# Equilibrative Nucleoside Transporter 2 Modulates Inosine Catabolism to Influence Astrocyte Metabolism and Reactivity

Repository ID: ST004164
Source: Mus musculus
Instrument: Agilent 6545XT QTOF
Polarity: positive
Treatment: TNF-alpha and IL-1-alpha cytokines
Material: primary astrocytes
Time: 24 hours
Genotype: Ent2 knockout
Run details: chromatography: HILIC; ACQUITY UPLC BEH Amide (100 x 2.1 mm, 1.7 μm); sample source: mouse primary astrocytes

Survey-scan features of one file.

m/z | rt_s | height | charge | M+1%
181.058 | 106 | 3.5e2 | - | -
251.982 | 106 | 3.4e2 | - | -
448.011 | 107 | 1.4e3 | 1 | 21
317.200 | 107 | 4.8e2 | - | -
124.025 | 107 | 4.7e2 | - | -
86.096 | 108 | 1.6e3 | - | -
222.113 | 108 | 5.6e2 | - | -
211.134 | 108 | 3.2e2 | - | -
201.102 | 108 | 1.1e3 | - | -
103.051 | 108 | 7.2e2 | - | -
97.065 | 109 | 1.1e3 | - | -
85.084 | 109 | 8.6e2 | - | -
167.106 | 109 | 8.3e2 | - | -
102.091 | 109 | 4.4e2 | - | -
223.977 | 109 | 6.3e2 | - | -
86.071 | 109 | 5.2e2 | - | -
96.080 | 109 | 4.5e2 | - | -
198.196 | 109 | 4.4e2 | - | -
370.105 | 109 | 3.0e2 | - | -
122.081 | 110 | 1.3e3 | - | -
183.102 | 110 | 4.9e2 | - | -
123.117 | 110 | 4.0e2 | - | -
169.133 | 110 | 3.7e2 | - | -
101.060 | 110 | 1.4e3 | - | -
175.002 | 110 | 1.2e3 | - | -
93.044 | 110 | 8.2e2 | - | -
110.096 | 110 | 6.1e2 | - | -
181.010 | 110 | 5.5e2 | - | -
70.066 | 110 | 4.9e2 | - | -
75.092 | 110 | 3.6e2 | - | -
86.060 | 111 | 1.5e3 | - | -
196.144 | 111 | 9.6e2 | - | -
247.074 | 111 | 7.8e2 | - | -
117.110 | 111 | 6.4e2 | - | -
82.040 | 111 | 5.3e2 | - | -
170.118 | 111 | 3.2e2 | - | -
139.051 | 111 | 1.6e3 | - | -
376.183 | 111 | 1.0e3 | - | -
83.085 | 111 | 6.5e2 | - | -
104.071 | 112 | 1.1e3 | - | -
119.087 | 112 | 5.0e2 | - | -
55.054 | 112 | 4.2e2 | - | -
96.044 | 112 | 3.9e2 | - | -
166.086 | 112 | 3.7e2 | - | -
272.185 | 112 | 1.4e3 | 1 | 22
182.031 | 112 | 1.2e3 | - | -
239.015 | 112 | 1.1e3 | - | -
80.948 | 112 | 9.0e2 | - | -
118.122 | 112 | 6.7e2 | - | -
179.117 | 112 | 5.2e2 | - | -
290.123 | 112 | 4.5e2 | - | -
185.076 | 112 | 4.3e2 | - | -
85.050 | 112 | 4.2e2 | - | -
153.138 | 112 | 4.0e2 | - | -
130.032 | 112 | 3.9e2 | - | -
180.102 | 112 | 3.9e2 | - | -
213.068 | 113 | 1.4e3 | - | -
253.061 | 113 | 1.1e3 | - | -
352.045 | 113 | 8.3e2 | - | -
96.922 | 113 | 7.0e2 | - | -
128.071 | 113 | 6.6e2 | - | -
185.165 | 113 | 6.2e2 | - | -
100.113 | 113 | 6.2e2 | - | -
85.065 | 113 | 4.0e2 | - | -
83.050 | 113 | 2.8e2 | - | -
444.403 | 113 | 2.8e2 | - | -
120.019 | 113 | 1.1e3 | - | -
399.347 | 113 | 9.1e2 | - | -
183.996 | 113 | 8.4e2 | - | -
159.059 | 113 | 7.9e2 | - | -
129.102 | 113 | 7.7e2 | - | -
112.895 | 113 | 7.3e2 | - | -
427.377 | 113 | 6.3e2 | - | -
240.101 | 113 | 6.2e2 | - | -
207.025 | 113 | 5.7e2 | - | -
99.055 | 113 | 5.4e2 | - | -
153.091 | 113 | 5.3e2 | - | -
109.101 | 113 | 5.0e2 | - | -
169.086 | 113 | 4.4e2 | - | -
55.029 | 113 | 4.3e2 | - | -
112.076 | 113 | 4.3e2 | - | -
449.012 | 113 | 3.9e2 | - | -
193.994 | 113 | 3.9e2 | - | -
155.108 | 113 | 3.6e2 | - | -
201.087 | 114 | 1.4e3 | - | -
149.024 | 114 | 1.4e3 | - | -
141.011 | 114 | 1.1e3 | - | -
118.065 | 114 | 1.0e3 | - | -
91.054 | 114 | 8.6e2 | - | -
225.035 | 114 | 8.3e2 | - | -
244.011 | 114 | 7.5e2 | - | -
165.009 | 114 | 7.1e2 | - | -
391.284 | 114 | 7.0e2 | - | -
425.362 | 114 | 6.9e2 | - | -
183.021 | 114 | 6.9e2 | - | -
181.999 | 114 | 6.6e2 | - | -
113.060 | 114 | 6.3e2 | - | -
343.006 | 114 | 4.9e2 | - | -
155.070 | 114 | 4.8e2 | - | -
85.028 | 114 | 4.7e2 | - | -
444.056 | 114 | 1.1e3 | - | -
713.065 | 114 | 1.0e3 | - | -
499.056 | 114 | 8.4e2 | - | -
711.068 | 114 | 8.3e2 | - | -
715.062 | 114 | 7.6e2 | - | -
448.050 | 114 | 7.5e2 | - | -
501.053 | 114 | 7.1e2 | - | -
497.058 | 114 | 6.1e2 | - | -
442.058 | 114 | 4.4e2 | - | -
709.070 | 114 | 4.2e2 | - | -
446.052 | 115 | 1.1e3 | - | -
391.053 | 115 | 1.1e3 | - | -
393.050 | 115 | 9.3e2 | - | -
389.056 | 115 | 4.1e2 | - | -
717.059 | 115 | 3.8e2 | - | -
552.058 | 115 | 4.6e2 | - | -
395.047 | 117 | 4.8e2 | - | -
554.056 | 117 | 4.3e2 | - | -
1194.085 | 118 | 6.0e2 | - | -
1198.078 | 118 | 4.1e2 | - | -
143.063 | 121 | 1.2e3 | - | -
1196.082 | 121 | 5.5e2 | - | -
1192.088 | 121 | 5.3e2 | - | -
1190.091 | 121 | 3.2e2 | - | -
73.034 | 122 | 4.6e2 | - | -
553.057 | 123 | 3.2e2 | - | -
90.061 | 124 | 1.3e3 | - | -
141.067 | 124 | 1.5e3 | - | -
181.038 | 124 | 1.5e3 | - | -
71.037 | 124 | 1.0e3 | - | -
126.037 | 124 | 7.0e2 | - | -
194.070 | 124 | 6.9e2 | - | -
249.070 | 124 | 5.0e2 | - | -
230.046 | 125 | 1.4e3 | - | -
336.052 | 125 | 1.0e3 | - | -
124.041 | 125 | 1.0e3 | - | -
196.067 | 125 | 7.2e2 | - | -
446.052 | 125 | 3.2e2 | - | -
107.087 | 125 | 1.2e3 | - | -
234.041 | 125 | 7.8e2 | - | -
246.170 | 125 | 7.4e2 | - | -
342.044 | 125 | 6.9e2 | - | -
289.040 | 125 | 5.9e2 | - | -
85.910 | 126 | 6.8e2 | - | -
200.039 | 126 | 4.8e2 | - | -
83.911 | 126 | 1.3e3 | - | -
290.002 | 126 | 9.5e2 | - | -
345.001 | 126 | 8.4e2 | - | -
197.002 | 126 | 8.1e2 | - | -
159.051 | 126 | 6.0e2 | - | -
197.973 | 126 | 4.6e2 | - | -
82.914 | 126 | 3.4e2 | - | -
215.011 | 126 | 3.4e2 | - | -
343.005 | 127 | 9.6e2 | - | -
188.951 | 127 | 7.1e2 | - | -
291.998 | 127 | 6.0e2 | - | -
185.993 | 127 | 5.0e2 | - | -
285.101 | 127 | 4.6e2 | - | -
81.913 | 127 | 4.4e2 | - | -
186.999 | 127 | 4.1e2 | - | -
57.043 | 127 | 3.8e2 | - | -
149.024 | 127 | 1.4e3 | - | -
399.346 | 127 | 1.0e3 | - | -
110.045 | 127 | 8.1e2 | - | -
288.005 | 127 | 6.1e2 | - | -
236.999 | 127 | 6.0e2 | - | -
169.086 | 127 | 6.0e2 | - | -
142.122 | 127 | 5.5e2 | - | -
127.075 | 127 | 5.4e2 | - | -
108.045 | 127 | 5.2e2 | - | -
182.081 | 127 | 4.9e2 | - | -
94.040 | 127 | 4.5e2 | - | -
358.978 | 127 | 4.1e2 | - | -
93.019 | 127 | 4.0e2 | - | -
349.956 | 127 | 3.7e2 | - | -
346.999 | 127 | 3.4e2 | - | -
95.023 | 127 | 3.2e2 | - | -
81.070 | 128 | 1.1e3 | - | -
95.086 | 128 | 1.0e3 | - | -
119.035 | 128 | 9.2e2 | - | -
427.377 | 128 | 7.7e2 | - | -
186.953 | 128 | 7.4e2 | - | -
313.096 | 128 | 6.1e2 | - | -
347.960 | 128 | 5.7e2 | - | -
78.985 | 128 | 5.6e2 | - | -
199.971 | 128 | 5.4e2 | - | -
314.092 | 128 | 5.1e2 | - | -
637.383 | 128 | 3.5e2 | - | -
226.107 | 128 | 3.4e2 | - | -
126.020 | 128 | 3.1e2 | - | -
203.223 | 128 | 9.6e2 | - | -
80.948 | 128 | 9.6e2 | - | -
112.895 | 128 | 7.7e2 | - | -
124.076 | 128 | 6.9e2 | - | -
99.044 | 128 | 5.9e2 | - | -
204.925 | 128 | 4.9e2 | - | -
425.362 | 128 | 4.8e2 | - | -
341.007 | 128 | 4.7e2 | - | -
88.076 | 128 | 4.5e2 | - | -
100.076 | 128 | 4.4e2 | - | -
